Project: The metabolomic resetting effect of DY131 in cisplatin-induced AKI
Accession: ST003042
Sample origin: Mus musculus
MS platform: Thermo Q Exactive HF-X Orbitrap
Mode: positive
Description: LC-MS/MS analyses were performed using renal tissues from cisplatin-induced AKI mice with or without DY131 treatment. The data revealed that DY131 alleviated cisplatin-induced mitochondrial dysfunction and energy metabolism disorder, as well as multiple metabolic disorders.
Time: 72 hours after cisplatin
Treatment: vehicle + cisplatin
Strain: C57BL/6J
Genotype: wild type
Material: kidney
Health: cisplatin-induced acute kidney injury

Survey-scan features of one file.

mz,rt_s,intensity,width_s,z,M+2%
290.2,408,7.7e5,4,-,-
296.1,409,2.3e6,5,-,-
204.1,409,8.1e5,3,-,-
221.0,409,7.0e5,5,-,-
346.2,409,6.0e5,3,-,-
186.1,409,5.0e5,3,-,-
288.1,410,2.5e6,4,1,-
189.1,410,2.0e6,4,-,-
195.1,410,7.4e5,4,-,-
302.2,411,2.8e6,4,-,-
203.1,411,1.3e6,3,-,-
244.1,411,9.6e5,4,1,-
147.1,412,3.9e6,7,-,-
132.1,412,1.2e6,8,-,-
248.1,413,5.7e6,4,1,-
270.1,413,1.1e6,4,-,-
332.2,414,7.3e6,3,1,-
136.1,414,2.0e6,9,-,-
176.1,414,1.9e6,5,1,-
238.0,414,1.4e6,5,-,-
159.1,414,1.1e6,6,-,-
255.1,414,5.2e5,5,-,-
216.1,415,2.0e7,4,1,-
198.1,415,8.8e5,5,-,-
348.2,415,4.8e5,5,-,-
290.2,416,1.5e8,5,1,2
326.1,416,8.7e5,5,-,-
348.1,417,8.5e5,5,-,-
84.0,418,1.4e7,3,1,-
148.1,419,1.4e8,4,1,1
130.0,419,2.6e7,4,1,-
102.1,419,7.1e6,4,1,-
171.1,419,2.6e6,4,1,-
154.1,419,8.9e5,4,-,-
786.2,419,8.1e5,4,1,-
332.2,421,3.3e6,4,1,-
378.2,421,6.4e5,4,-,-
276.1,422,6.8e7,4,1,1
175.1,422,2.6e6,4,-,-
262.1,422,1.8e6,4,-,-
304.2,423,7.6e6,4,1,-
174.1,424,1.1e6,6,-,-
252.1,424,8.0e5,9,-,-
202.1,424,6.7e5,4,-,-
334.2,425,7.3e7,3,1,1
156.1,426,9.9e6,18,1,1
176.1,426,2.8e6,4,1,3
170.1,427,5.3e6,42,-,-
110.1,427,2.4e6,31,-,-
134.0,427,1.8e6,6,-,-
124.1,427,8.6e5,35,-,-
247.1,427,6.7e5,6,-,-
242.1,429,1.2e7,4,1,-
219.1,429,1.3e6,5,-,-
384.1,429,5.8e5,4,-,-
264.1,429,4.7e5,4,-,-
256.1,429,4.7e5,6,-,-
162.1,431,2.0e7,5,1,1
144.1,431,4.9e6,5,-,-
320.2,431,3.4e6,4,1,2
222.1,431,3.3e6,4,1,-
116.1,431,1.1e6,5,1,-
98.1,431,1.1e6,6,-,-
205.1,431,4.6e5,4,-,-
306.2,432,6.1e7,4,1,2
470.0,432,1.1e6,5,1,-
181.0,432,5.5e5,132,-,-
241.1,434,2.6e6,4,-,-
200.0,435,4.9e5,4,-,-
350.2,437,1.3e7,4,-,-
261.1,437,4.1e6,4,1,-
245.1,437,6.3e5,4,-,-
156.1,438,8.2e6,14,-,-
319.1,439,9.7e5,4,-,-
227.1,440,8.4e5,4,1,-
248.1,440,6.0e5,4,-,-
245.1,441,6.1e5,4,-,-
205.1,443,9.1e6,5,1,1
229.1,443,5.9e6,5,1,4
347.2,443,5.3e5,4,-,-
188.1,443,5.1e5,5,-,-
560.1,444,1.7e6,4,1,6
128.1,444,5.4e5,70,-,-
275.1,445,5.1e5,5,-,-
122.1,447,4.8e5,33,-,-
182.1,447,4.5e5,9,1,-
348.1,450,7.9e6,3,1,2
351.2,450,8.1e5,5,1,-
276.1,452,1.0e7,4,1,1
347.2,452,6.2e5,4,-,-
104.1,452,5.2e5,28,-,-
235.1,452,5.1e5,5,1,-
241.0,454,2.3e6,9,1,8
173.0,454,2.1e6,5,-,-
138.1,454,2.1e6,5,1,3
99.0,454,1.2e6,5,-,-
608.1,454,8.8e5,5,1,-
333.1,454,7.6e5,7,-,-
140.0,454,7.5e5,5,-,-
204.1,454,3.0e6,5,-,-
186.1,454,1.7e6,5,1,-
144.1,454,6.3e5,5,-,-
262.1,454,4.3e5,4,1,-
664.1,456,4.5e5,5,1,-
246.1,462,9.8e5,4,-,-
302.1,463,5.1e5,5,1,-
284.1,463,4.8e5,4,1,4
247.1,464,1.1e7,8,1,1
489.1,464,3.2e6,4,1,-
136.1,464,3.0e6,65,-,-
345.1,464,2.7e6,6,1,-
170.1,464,2.5e6,19,-,-
180.1,464,1.8e6,4,-,-
363.1,464,5.6e5,6,-,-
156.1,465,2.6e6,18,-,-
212.0,465,8.0e5,4,-,-
137.0,468,2.1e6,6,-,-
349.1,468,1.5e6,5,1,-
237.1,470,4.7e5,12,1,-
277.1,471,2.3e6,4,1,-
223.1,474,7.0e5,6,-,-
112.1,478,9.6e5,9,-,-
324.1,478,5.9e5,5,1,-
428.0,480,6.5e5,6,1,-
234.1,481,1.5e6,5,1,-
277.1,484,8.7e6,4,1,1
137.0,484,9.7e5,7,-,-
142.0,485,9.0e6,7,1,-
283.0,485,4.8e5,6,-,-
223.1,487,1.4e6,6,1,-
112.1,487,9.2e5,6,-,-
292.1,489,5.2e5,5,1,-
291.1,490,5.1e5,6,-,-
247.1,493,6.0e6,7,1,-
104.1,497,4.7e5,50,-,-
184.1,498,1.2e8,8,1,1
367.1,498,2.9e6,5,1,-
206.1,498,8.1e5,8,-,-
125.0,498,7.6e5,7,-,-
86.1,498,4.5e5,9,-,-
262.0,499,4.5e6,11,1,-
286.1,499,4.9e5,11,1,-
258.1,499,5.5e5,37,-,-
304.2,506,4.6e5,5,1,-
203.1,512,8.6e5,9,1,-
234.1,517,5.9e5,6,1,-
242.6,526,2.3e6,5,1,-
243.1,526,5.8e5,5,-,-
175.1,530,9.9e6,12,1,-
147.1,537,3.1e6,7,-,-
130.1,538,1.5e6,8,1,-
84.1,538,5.8e5,8,1,-
189.2,540,1.1e7,6,1,-
260.2,541,6.1e5,4,1,-
161.1,547,7.1e5,7,-,-
246.2,549,7.3e6,4,1,1
357.2,552,5.3e5,7,1,-
226.2,597,7.4e5,69,1,-
208.2,598,4.8e5,94,-,-
169.1,599,5.9e5,53,-,-
